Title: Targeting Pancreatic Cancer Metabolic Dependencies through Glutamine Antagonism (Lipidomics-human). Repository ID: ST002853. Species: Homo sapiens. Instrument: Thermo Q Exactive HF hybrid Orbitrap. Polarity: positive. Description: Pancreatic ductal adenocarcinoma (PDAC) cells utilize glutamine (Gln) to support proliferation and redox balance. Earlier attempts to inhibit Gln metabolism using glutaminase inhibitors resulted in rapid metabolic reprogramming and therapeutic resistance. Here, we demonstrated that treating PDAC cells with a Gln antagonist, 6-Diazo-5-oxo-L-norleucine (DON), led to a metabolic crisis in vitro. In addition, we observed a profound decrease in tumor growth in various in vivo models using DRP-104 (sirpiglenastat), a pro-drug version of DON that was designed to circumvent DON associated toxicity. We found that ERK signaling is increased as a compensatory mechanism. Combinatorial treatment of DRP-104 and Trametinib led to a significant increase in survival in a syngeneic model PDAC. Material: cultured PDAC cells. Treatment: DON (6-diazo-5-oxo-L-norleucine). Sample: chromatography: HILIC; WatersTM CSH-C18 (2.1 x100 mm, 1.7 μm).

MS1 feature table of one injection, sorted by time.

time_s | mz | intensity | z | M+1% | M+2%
480 | 199.075 | 3.2e4 | - | - | -
480 | 319.100 | 3.0e4 | - | - | -
480 | 77.732 | 2.8e4 | - | - | -
480 | 195.088 | 2.6e4 | - | - | -
481 | 77.753 | 1.3e5 | - | - | -
481 | 77.731 | 1.2e5 | - | - | -
481 | 121.450 | 1.1e5 | - | - | -
481 | 485.892 | 8.4e4 | - | - | -
481 | 77.720 | 8.4e4 | - | - | -
481 | 121.516 | 7.5e4 | - | - | -
481 | 88.040 | 6.9e4 | - | - | -
481 | 121.495 | 4.1e4 | - | - | -
481 | 121.040 | 3.9e4 | - | - | -
481 | 251.054 | 3.2e4 | - | - | -
481 | 601.334 | 2.5e4 | - | - | -
481 | 150.495 | 2.4e4 | - | - | -
483 | 121.448 | 1.6e5 | - | - | -
483 | 188.118 | 1.3e5 | - | - | -
483 | 77.764 | 8.6e4 | - | - | -
483 | 229.032 | 5.9e4 | - | - | -
483 | 111.059 | 4.9e4 | - | - | -
483 | 170.043 | 3.9e4 | - | - | -
483 | 74.061 | 3.8e4 | - | - | -
483 | 228.035 | 3.4e4 | - | - | -
483 | 149.623 | 3.3e4 | - | - | -
483 | 150.496 | 3.0e4 | - | - | -
484 | 121.493 | 1.7e5 | - | - | -
484 | 172.040 | 1.5e5 | - | - | -
484 | 212.151 | 1.4e5 | - | - | -
484 | 77.730 | 1.4e5 | - | - | -
484 | 134.031 | 1.1e5 | - | - | -
484 | 105.037 | 9.5e4 | - | - | -
484 | 104.072 | 8.6e4 | - | - | -
484 | 129.102 | 8.2e4 | - | - | -
484 | 337.056 | 6.9e4 | - | - | -
484 | 85.011 | 6.2e4 | - | - | -
484 | 138.020 | 5.8e4 | - | - | -
484 | 200.036 | 5.8e4 | - | - | -
484 | 270.058 | 5.3e4 | - | - | -
484 | 115.054 | 4.9e4 | - | - | -
